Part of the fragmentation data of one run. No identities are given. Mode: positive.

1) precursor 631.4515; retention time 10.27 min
152.9986	97
155.1094	107
157.0222	99
179.1814	92
266.1765	83
393.9639	101
449.2601	96
483.4306	100
504.3870	88
504.9626	84
563.4636	999
564.4662	661
587.4096	111
629.5922	103

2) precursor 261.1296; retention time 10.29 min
133.0911	138
170.9897	117
230.8700	171
261.1310	999

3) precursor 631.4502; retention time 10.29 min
153.0845	107
167.0513	155
340.9616	116
350.8112	132
417.9973	107
450.2859	129
521.3143	115
547.7791	105
563.4640	999
564.4701	418
589.4424	173
622.0213	186
629.4468	127
629.5634	122

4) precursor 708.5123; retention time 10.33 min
439.2079	129
440.2088	72
495.2657	872
496.2723	276
551.3286	999
552.3329	365
553.3307	81
607.3912	908
608.3904	365
609.4084	79
663.3865	48
663.4532	632
664.4579	188
665.4625	61

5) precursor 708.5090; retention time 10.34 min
439.2033	248
440.2117	46
495.2678	965
496.2707	354
497.2764	66
551.3289	999
552.3323	413
553.3419	80
607.3907	861
608.3942	382
609.4008	85
663.4503	553
664.4579	252
665.4613	72

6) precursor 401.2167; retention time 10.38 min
199.9730	109
246.0947	216
248.0680	92
264.1008	123
266.0982	90
271.1111	98
309.1187	89
309.9799	103
324.6506	323
352.6775	999
353.1793	395
353.6778	298
354.1801	364
360.9852	116

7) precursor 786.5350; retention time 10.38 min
122.0960	80
123.0899	167
124.0848	999
125.0837	385
125.1181	61
439.2042	108
495.2594	261
551.3299	373
552.3246	170
607.3926	443
608.3905	83
663.4495	232
664.4537	151
784.1293	56

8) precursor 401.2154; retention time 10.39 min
147.1190	155
148.1177	154
267.9666	162
278.0836	148
324.8395	173
332.9914	146
335.0497	149
349.9807	163
352.6782	999
353.1780	601
353.6798	335
354.1729	565
361.1682	151
374.1811	152

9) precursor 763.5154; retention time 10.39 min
101.0704	999
117.9476	85
149.1243	113
487.2466	88
520.1899	96
552.3207	88
583.0137	88
663.4465	99
664.3071	280
665.3418	90
666.3251	126
681.9663	82
685.9127	102
721.0804	84

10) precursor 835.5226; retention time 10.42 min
167.0816	72
173.0773	999
174.0777	107
223.0582	78
281.0356	81
325.1434	72
356.0682	107
685.4484	294
690.0540	71
692.9038	69
745.6073	81
791.0170	67
812.2284	64
832.6633	67

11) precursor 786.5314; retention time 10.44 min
124.0849	999
157.1245	169
354.9815	142
462.2200	138
487.3865	171
495.2588	350
551.3184	138
577.5395	173
607.3876	537
648.5165	167
663.4488	183
727.5103	635
756.4919	163
784.1242	246

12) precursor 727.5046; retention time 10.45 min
685.4380	999
686.4380	546
687.4376	160
727.5065	116

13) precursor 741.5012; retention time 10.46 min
124.9329	50
179.1421	68
191.0310	46
193.0526	110
247.0996	48
285.0598	42
289.1494	53
290.0366	42
416.9999	50
501.3404	61
510.3117	45
593.9931	45
651.0106	43
741.5016	999

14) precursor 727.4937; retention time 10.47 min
685.4202	999
686.4225	501
687.4286	121
727.4879	58

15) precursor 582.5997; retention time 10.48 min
201.0025	52
254.2317	41
281.2868	259
282.2729	999
283.2794	260
299.2987	285
300.3026	62
519.5098	42
537.5241	50

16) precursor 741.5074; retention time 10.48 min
189.0530	27
194.9951	30
209.0236	25
259.1233	36
332.0846	30
355.1433	32
411.2545	25
532.9963	27
572.3937	27
589.4952	35
606.9750	28
685.4276	56
738.8415	33
741.5018	999

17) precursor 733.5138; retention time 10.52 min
198.0954	71
241.0005	70
241.0508	58
242.0654	134
243.0621	194
319.2447	100
362.3439	84
423.1909	62
498.4347	61
512.1550	76
579.4879	92
688.4442	96
705.5319	65
733.5168	999

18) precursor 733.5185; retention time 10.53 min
142.9476	99
160.1218	110
186.9086	113
232.0603	93
242.0563	95
258.0763	105
389.1500	87
395.1538	119
476.0633	92
607.6069	119
687.1280	97
689.4403	108
731.5454	144
733.5134	999

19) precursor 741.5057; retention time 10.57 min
118.0864	142
195.0004	209
198.9749	119
201.0756	119
205.0891	117
299.2313	103
301.0431	108
381.1145	131
391.2804	340
393.2849	120
437.0382	103
575.0531	109
614.4615	119
741.5096	999

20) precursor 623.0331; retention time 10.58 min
288.9292	79
331.9565	94
351.9619	111
393.9704	194
395.9667	84
413.9635	111
415.9760	147
455.9878	186
475.9897	138
477.9904	574
540.0101	999
541.0051	272
558.0143	322
623.0298	840

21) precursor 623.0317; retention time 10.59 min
269.9344	84
329.9655	85
331.9485	189
393.9698	287
413.9740	182
415.9717	116
455.9940	163
457.9936	79
475.9892	163
477.9810	399
540.0041	999
541.0076	185
558.0207	362
623.0307	737

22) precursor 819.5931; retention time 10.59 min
239.0979	102
301.2206	81
334.1246	103
346.8549	69
397.1889	74
445.3093	66
515.0109	76
546.4814	103
550.9778	76
585.5101	78
714.9969	72
738.4682	69
817.5898	109
819.5920	999

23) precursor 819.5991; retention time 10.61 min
158.9638	119
228.9402	149
244.1053	123
265.9608	100
334.9796	118
369.9985	152
378.9289	115
467.0083	97
476.0079	139
708.4695	103
758.9998	128
817.4190	186
817.5838	247
819.5962	999

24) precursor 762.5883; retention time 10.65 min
147.0013	152
167.9938	152
207.1394	162
280.1616	154
288.1244	345
392.2627	182
436.2753	240
477.3490	158
494.3525	269
538.3409	451
539.3489	247
650.4603	236
757.5212	154
762.5858	999

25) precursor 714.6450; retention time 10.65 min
192.9797	75
195.0009	131
218.9172	61
277.0937	97
320.1399	77
363.1805	69
503.4432	72
529.4978	76
562.4666	98
589.4720	66
711.4135	87
711.5579	58
712.3213	64
714.6452	999

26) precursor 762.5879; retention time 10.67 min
128.0364	163
402.9631	227
408.2076	172
449.3420	217
492.3294	174
494.3439	558
505.3945	204
525.3737	200
576.3834	174
607.4857	188
608.4766	306
651.4592	245
652.4669	237
762.5931	999

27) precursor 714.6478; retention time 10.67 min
124.9344	156
271.1737	158
276.1981	123
292.1912	128
309.1105	120
344.1488	141
464.9517	141
502.3490	115
573.4730	125
578.4875	158
648.5233	113
650.0018	130
669.9653	113
714.6555	999

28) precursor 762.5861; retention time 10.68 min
101.0688	115
242.1135	115
494.3516	462
496.3666	109
548.3942	126
589.4813	120
597.4534	112
606.1087	109
606.4789	420
650.4607	244
733.4887	121
759.5723	156
760.5753	180
762.5807	999

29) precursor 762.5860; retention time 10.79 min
260.1272	94
306.1317	95
362.1848	117
382.2251	89
492.3424	79
494.3666	110
538.3361	199
650.4636	314
651.4610	83
652.4794	129
660.5412	79
661.5211	72
698.4325	66
762.5840	999

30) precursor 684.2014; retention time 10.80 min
149.0434	629
221.0848	596
226.0399	261
239.0956	821
266.9995	658
281.0515	392
299.0593	497
341.0147	999
355.0719	399
356.0669	254
359.0287	941
361.0209	435
429.0829	512
429.0962	512

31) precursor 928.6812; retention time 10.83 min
170.9786	79
216.9251	90
275.0238	83
299.0239	96
359.0627	76
362.0891	87
362.2001	94
382.1610	94
409.3118	79
455.1575	78
559.5405	96
722.0397	103
926.6896	141
928.6822	999

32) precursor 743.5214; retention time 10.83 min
146.9975	119
170.0936	176
195.0052	365
196.0083	97
219.1675	119
237.1085	115
306.8906	131
317.1873	246
355.0344	134
522.2894	125
605.5474	106
674.4925	146
741.5071	178
743.5140	999

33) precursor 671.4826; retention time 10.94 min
123.1126	98
171.1091	84
200.9458	98
226.9503	115
268.0197	91
295.0396	84
301.1834	96
600.4878	86
603.4944	999
604.5020	300
612.3076	96
615.5840	97
646.9305	105
669.4152	112

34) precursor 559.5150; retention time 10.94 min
167.9873	117
193.0898	112
197.0363	100
251.9635	93
269.9948	83
330.2387	84
364.1433	112
393.1584	104
419.9328	78
458.2629	83
495.2239	96
517.3797	97
557.3818	100
559.5200	999

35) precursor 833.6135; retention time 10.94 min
119.0668	160
173.0792	130
249.0499	164
249.0856	270
265.0666	167
267.0845	119
268.0895	145
285.0945	158
356.0659	140
367.2173	171
549.3614	190
831.6061	337
831.6658	115
833.6124	999

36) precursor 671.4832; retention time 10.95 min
189.0548	84
301.2116	68
365.0234	115
388.1224	82
455.1977	106
467.3008	79
513.3504	64
549.5020	61
557.4978	88
595.2844	60
603.4934	999
604.5012	364
605.5015	133
669.4243	134

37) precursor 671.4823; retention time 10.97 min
188.9915	137
192.0838	184
202.0296	115
239.0899	111
261.0513	99
283.0181	138
455.0331	95
466.9330	105
594.4112	112
603.4933	999
603.6274	86
604.4977	460
605.4996	250
669.3052	95

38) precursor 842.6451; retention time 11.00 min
134.9963	91
193.0476	77
233.0745	122
280.8937	93
296.1788	142
349.1450	70
402.9861	70
432.9659	69
638.3649	68
727.4096	75
730.5234	80
785.5599	66
840.6333	276
842.6437	999

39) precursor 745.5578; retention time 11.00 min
107.9637	78
135.0786	87
258.0499	65
388.2229	52
391.1806	59
417.0298	56
422.2364	75
521.3027	80
551.4644	54
633.4258	250
636.4515	58
740.0885	57
743.5416	67
745.5577	999

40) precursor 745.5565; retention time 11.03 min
249.1163	31
351.9847	30
380.3482	32
409.1891	48
410.1855	38
416.9821	32
521.3087	136
522.3129	38
573.4876	33
633.4379	251
634.4389	129
635.4483	44
743.5443	42
745.5630	999

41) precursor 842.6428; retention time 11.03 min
191.9051	399
200.9498	295
217.1037	394
226.9498	760
255.0026	347
370.9820	347
618.3802	450
674.8942	295
708.3942	309
730.5128	380
731.5124	338
735.2754	305
839.9221	309
840.6210	999

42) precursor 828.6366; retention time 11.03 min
147.0724	138
183.0944	133
194.1252	123
207.1405	112
240.9212	138
267.0784	122
322.2059	150
391.2836	542
392.2826	214
400.9936	125
448.4819	123
575.4443	146
827.0842	130
828.6403	999

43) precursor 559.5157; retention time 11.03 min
115.9642	152
168.0560	179
209.1161	163
254.9809	122
283.0313	140
323.9708	152
329.1255	70
489.2701	117
515.3285	202
557.2900	124
559.5128	999

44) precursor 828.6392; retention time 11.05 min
147.0575	107
154.9893	93
160.9813	115
207.1326	211
315.1876	100
378.2621	124
391.2769	806
399.8252	91
403.2134	149
444.9941	91
575.4197	233
576.4250	94
751.5699	92
828.6312	999

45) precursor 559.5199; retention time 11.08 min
123.0723	254
161.9787	136
174.9747	197
261.8880	116
265.0615	122
269.2105	142
300.0640	145
400.9446	157
419.2293	155
422.9742	106
423.1286	147
445.1259	104
497.4078	116
559.5148	999

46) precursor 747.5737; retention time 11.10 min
137.1357	49
153.0267	34
195.0035	27
223.9651	31
400.1292	35
410.1629	33
506.3093	33
521.3044	101
523.3552	30
633.4324	113
635.4510	123
636.4581	76
745.5580	542
747.5723	999

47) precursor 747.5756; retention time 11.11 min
139.0752	19
195.0010	40
521.2819	22
523.3282	47
633.4269	63
634.4474	30
635.4429	159
636.4083	19
636.4604	30
637.4514	22
681.2456	19
744.1641	19
745.5553	135
747.5697	999

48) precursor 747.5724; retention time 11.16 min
174.9484	65
200.0960	52
297.0764	48
316.1886	57
367.7949	53
409.1966	63
505.3002	61
521.3030	111
633.4286	242
635.4479	196
677.2079	48
744.0213	49
745.5564	771
747.5760	999

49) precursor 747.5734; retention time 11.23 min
391.1726	57
409.1861	68
466.0222	58
521.2921	56
522.3021	70
523.3191	131
524.3222	50
633.4334	377
634.4348	69
635.4492	144
636.4196	53
745.5497	790
745.6306	72
747.5693	999

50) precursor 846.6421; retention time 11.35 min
328.9901	90
355.0789	84
417.2288	83
503.3453	105
632.4547	86
641.9385	111
688.0263	93
697.0410	95
781.3488	81
843.6392	102
844.0534	83
844.5744	132
844.6481	123
846.6500	999

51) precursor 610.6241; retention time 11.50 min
117.9612	93
134.9995	80
199.0285	95
281.3007	255
282.2774	784
283.2830	113
299.3096	300
309.3307	161
310.3101	999
311.3112	137
327.3449	353
337.1206	85
477.1701	108
608.7518	148

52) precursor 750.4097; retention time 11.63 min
163.1090	55
305.2247	49
309.0814	50
476.2845	59
515.7551	64
613.3084	65
653.3161	64
654.3301	53
681.3012	92
709.3798	999
710.3815	347
711.3789	353
712.3854	256
748.5139	80

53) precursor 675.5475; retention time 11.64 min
161.0177	186
174.9824	161
220.9746	146
222.0151	146
225.0422	137
291.9675	146
449.2956	167
451.2784	180
471.0798	139
564.4331	192
672.1345	160
672.5297	139
673.5331	404
675.5497	999

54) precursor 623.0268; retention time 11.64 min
288.9403	108
331.9592	185
393.9868	156
413.9675	315
415.9635	377
455.9722	147
475.9892	418
477.9942	303
478.9725	104
540.0092	653
558.0145	436
620.3557	126
621.4137	98
623.0303	999

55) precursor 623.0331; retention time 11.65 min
287.9452	136
289.9434	214
329.9475	189
413.9764	209
455.9772	264
475.9837	327
477.9332	204
477.9857	263
531.0966	119
540.0032	835
558.0211	369
581.1388	126
621.4199	140
623.0317	999

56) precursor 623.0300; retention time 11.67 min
150.8327	151
331.8763	151
353.9460	162
393.9557	296
412.0058	157
455.9841	351
456.9471	160
475.9880	317
477.9913	375
539.9978	999
541.0043	218
558.0036	573
620.3712	184
623.0299	973

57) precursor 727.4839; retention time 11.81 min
130.9882	570
165.0982	603
195.0031	545
321.0433	545
405.1554	685
616.0197	529
658.5460	644
669.5065	495
685.4414	999
686.4415	702
686.4659	719
724.7875	669
725.1654	875
725.7332	520

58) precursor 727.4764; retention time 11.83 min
198.9862	96
230.0947	90
236.0900	90
384.9591	92
592.9928	120
657.5334	108
685.4398	222
701.1844	101
709.4874	122
724.8364	182
725.1713	348
725.5281	101
725.8149	93
727.4831	999

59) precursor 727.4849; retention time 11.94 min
119.0833	61
175.0004	69
197.0806	94
200.0686	42
439.0251	64
656.4994	48
685.4347	161
686.4374	41
709.7462	63
724.8022	59
725.1462	41
725.5073	148
725.8246	53
727.4808	999

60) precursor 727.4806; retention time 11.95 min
106.9663	85
169.0107	105
193.0334	86
213.0428	77
239.0540	78
399.1892	101
559.3483	95
685.4338	235
686.4223	143
698.1013	80
724.8527	163
725.3073	113
725.4736	204
727.4821	999

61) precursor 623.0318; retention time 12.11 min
269.9327	114
331.9580	88
336.9510	82
393.9683	291
413.9770	123
415.9757	167
455.9885	191
475.9962	232
477.9877	249
540.0079	999
541.0164	105
558.0148	383
559.0453	78
623.0351	780

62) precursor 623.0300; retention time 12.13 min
268.9909	123
331.9601	157
351.9560	174
393.9697	346
413.9811	159
415.9623	141
455.9841	174
475.9908	210
476.9933	130
477.9905	358
540.0043	979
541.0133	120
558.0220	526
623.0309	999

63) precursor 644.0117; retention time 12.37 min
252.8826	102
262.8355	108
295.0773	128
320.8488	102
325.2600	122
346.7801	140
351.6820	113
387.7458	136
390.7341	113
392.9841	102
396.7150	105
423.7465	131
510.9543	109
644.0029	999

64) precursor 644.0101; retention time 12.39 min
143.0859	106
195.0668	159
253.8592	103
269.1296	100
363.0162	167
388.7546	99
436.3279	103
460.7671	130
512.3174	98
518.9850	103
522.3305	123
559.7416	113
622.0397	105
644.0165	999

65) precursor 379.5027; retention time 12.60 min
115.9563	999
136.9940	164
150.0104	159
189.0073	165
226.8930	208
229.9152	205
247.9289	195
264.9200	157
291.9419	205
331.9471	183
332.9497	190
339.1871	157
373.9670	215
376.9477	177

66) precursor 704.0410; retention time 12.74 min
214.9189	110
297.8638	156
428.7876	123
468.7209	163
480.1786	141
573.9625	126
583.6884	170
602.0226	224
603.0111	103
619.6580	143
623.0264	268
644.0089	999
645.0182	151
695.9448	123

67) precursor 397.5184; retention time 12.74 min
113.9608	147
115.9585	999
133.9708	390
151.9774	70
286.9683	72
287.9748	99
294.9767	72
311.9454	80
317.0032	70
318.9748	98
328.9890	167
329.9678	92
393.9759	88
395.9653	87

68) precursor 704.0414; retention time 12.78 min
214.9091	126
234.9244	134
370.7737	138
389.8009	99
418.8225	86
422.2364	89
438.7612	155
502.7843	99
574.1345	87
580.5853	108
602.2437	98
622.0230	131
644.0067	999
644.7924	114

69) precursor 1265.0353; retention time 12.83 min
191.8696	63
400.0775	77
477.9964	64
514.7850	83
622.0546	69
644.0096	999
645.0128	219
647.0439	63
706.0052	88
712.9352	91
786.7836	70
806.3125	125
1056.4280	82
1167.5343	101

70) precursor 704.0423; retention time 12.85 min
318.7903	126
332.7040	145
466.5031	96
479.9295	115
501.4680	106
504.8343	109
538.7332	134
566.6620	101
581.7885	133
602.0230	104
622.0150	109
644.0021	999
645.0024	286
651.9930	112

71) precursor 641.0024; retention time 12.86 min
133.9750	209
320.0558	181
330.9790	250
454.9309	175
455.7917	145
516.6863	204
517.9982	310
538.0002	154
602.0182	999
603.0301	521
622.0333	402
623.0165	195
632.0184	239
641.0007	457

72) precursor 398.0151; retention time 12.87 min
115.9578	999
133.9698	300
204.9726	159
229.9190	122
247.9296	227
254.9204	139
274.9280	136
284.9707	111
328.9863	137
351.9664	127
355.9565	162
373.9598	245
393.9708	188
395.9617	202

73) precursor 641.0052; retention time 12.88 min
156.0755	212
205.9566	152
370.8215	129
388.7410	136
433.8337	180
469.1055	143
491.0515	152
504.0029	185
518.6780	129
558.1058	134
559.1362	122
599.9434	157
602.0271	999
605.0278	171

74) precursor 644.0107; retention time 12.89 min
205.0152	500
224.9674	539
247.0025	492
379.6919	531
432.7294	579
455.9870	610
501.9922	515
512.9042	547
519.9979	523
562.0292	531
601.9651	507
602.0289	999
622.0732	825
637.0204	452

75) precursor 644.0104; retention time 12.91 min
228.9706	82
311.9493	81
331.9022	94
336.7318	89
341.9976	96
426.8679	95
526.6915	77
597.9622	100
602.0150	195
619.9807	98
622.0314	139
640.1605	100
642.0056	75
644.0040	999

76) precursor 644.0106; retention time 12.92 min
227.9665	159
248.9707	114
254.9152	138
273.7928	132
302.9105	113
373.9618	161
505.7104	111
522.0097	100
564.0137	132
602.0103	183
603.0295	280
617.9813	137
639.9844	204
644.0123	999

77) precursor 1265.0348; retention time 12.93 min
230.8914	54
234.8836	48
273.1780	53
376.8395	55
563.6921	51
612.8273	50
621.9230	54
622.0283	158
644.0131	999
644.1121	59
644.9943	149
675.9793	57
711.8735	53
841.5330	49

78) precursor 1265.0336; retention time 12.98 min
234.8822	100
306.8904	78
526.8869	82
622.0186	190
644.0059	999
645.0130	390
852.5863	107
875.3055	111
880.5421	74
948.4125	115
1079.3436	77
1112.3625	109
1152.6890	80
1245.1743	98

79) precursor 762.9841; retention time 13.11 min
334.8862	172
477.9793	244
540.0090	362
602.0223	365
602.0643	164
655.9454	171
677.9623	999
678.9346	158
678.9659	198
695.9634	403
696.0327	158
721.9612	548
739.9625	482
740.0179	145

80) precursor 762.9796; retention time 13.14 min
540.0346	182
602.0229	593
603.0245	197
622.0316	213
637.9572	161
677.9650	999
678.9738	311
685.9933	138
693.9748	131
695.9742	514
705.9962	209
721.9653	915
722.9549	134
739.9646	480

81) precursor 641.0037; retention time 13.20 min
138.9849	144
319.7903	96
372.8208	127
432.7662	74
491.7400	63
517.9937	59
593.8164	74
601.9471	99
602.0204	999
602.9666	40
603.0299	343
641.0051	114

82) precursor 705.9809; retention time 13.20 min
525.0759	77
526.7950	132
540.9696	76
584.8994	93
602.0262	316
602.8508	97
603.0070	73
620.1578	70
624.0092	81
643.9998	999
644.9995	111
660.1028	90
685.9803	217
705.9818	306

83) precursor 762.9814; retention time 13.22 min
140.0603	196
412.9871	146
508.9186	157
564.0222	260
602.0200	410
603.0506	234
622.0200	193
675.9730	342
677.9696	999
695.9648	287
695.9952	335
696.9783	234
705.9793	202
721.9649	771

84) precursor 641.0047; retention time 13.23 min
256.9278	207
428.7659	175
455.9946	236
469.7845	156
499.1983	151
530.7176	185
536.9152	175
539.9818	173
540.0276	158
541.0024	180
562.0226	185
602.0109	999
602.3408	197
637.9922	199

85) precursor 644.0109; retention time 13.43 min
286.8393	118
418.9735	123
423.7829	153
442.8452	142
455.9752	125
476.0443	144
480.9879	121
561.9525	129
582.0263	446
602.0205	999
603.0148	151
621.9592	121
638.0104	153
644.0095	523

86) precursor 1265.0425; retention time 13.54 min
310.7961	146
498.7454	78
534.7835	113
579.8157	109
585.6254	78
602.6050	81
619.0670	115
634.7878	107
643.8913	88
644.0073	999
644.9204	106
645.0142	203
698.6475	89
852.1902	96

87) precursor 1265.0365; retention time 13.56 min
375.3556	161
518.6671	109
561.7096	125
582.6216	141
622.0399	121
622.3771	134
644.0164	999
644.9456	102
645.0145	325
647.6139	102
765.1282	136
890.6387	102
894.8569	180
1121.7021	109

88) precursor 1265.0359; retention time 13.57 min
492.7249	67
623.1078	57
631.0797	69
642.3542	60
644.0105	999
644.0619	289
645.0167	200
646.0117	63
647.0250	54
682.6392	52
975.5259	68
997.1328	65
1090.4723	51
1262.1326	49

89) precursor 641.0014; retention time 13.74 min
104.9912	120
275.8294	157
332.9435	131
364.9223	110
415.9806	114
487.7181	92
498.0016	92
540.0088	118
582.0175	251
593.6782	105
602.0353	999
602.8629	112
603.0071	105
616.0889	185

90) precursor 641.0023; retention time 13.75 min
185.0107	125
233.9273	144
320.9851	142
499.7862	175
516.9856	120
518.0049	161
533.2335	122
540.0082	154
582.0045	156
602.0250	999
602.9830	290
604.0138	112
631.0286	124
641.0043	393

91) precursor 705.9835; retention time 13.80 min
161.0392	112
390.2600	157
393.9666	126
404.8823	115
447.7293	173
540.0731	135
579.0088	112
602.0022	457
644.0095	999
644.9894	117
645.0352	200
657.9969	149
685.9753	636
705.9745	822

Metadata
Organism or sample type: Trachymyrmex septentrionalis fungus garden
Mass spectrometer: maXis
Preparation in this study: Fungus garden extracted with DCM:MeOH 2:1; UPLC on Kinetex 1.7 um C18 column (50x2.1 mm) with maXis Q-TOF (Bruker) ESI MS/MS.
Study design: Fungus gardens of the ant Trachymyrmex septentrionalis were extracted and profiled by LC-MS/MS for metabolomics. Samples are numbered fungus garden extracts with no explicit treatment groups, alongside methanol blanks and standard mixes.
This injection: material: fungus garden; method: C18 UHPLC, maXis Q-TOF ESI; extract: DCM:MeOH 2:1
Title: 20180213 NSF FGA metadata MassIVE
Repository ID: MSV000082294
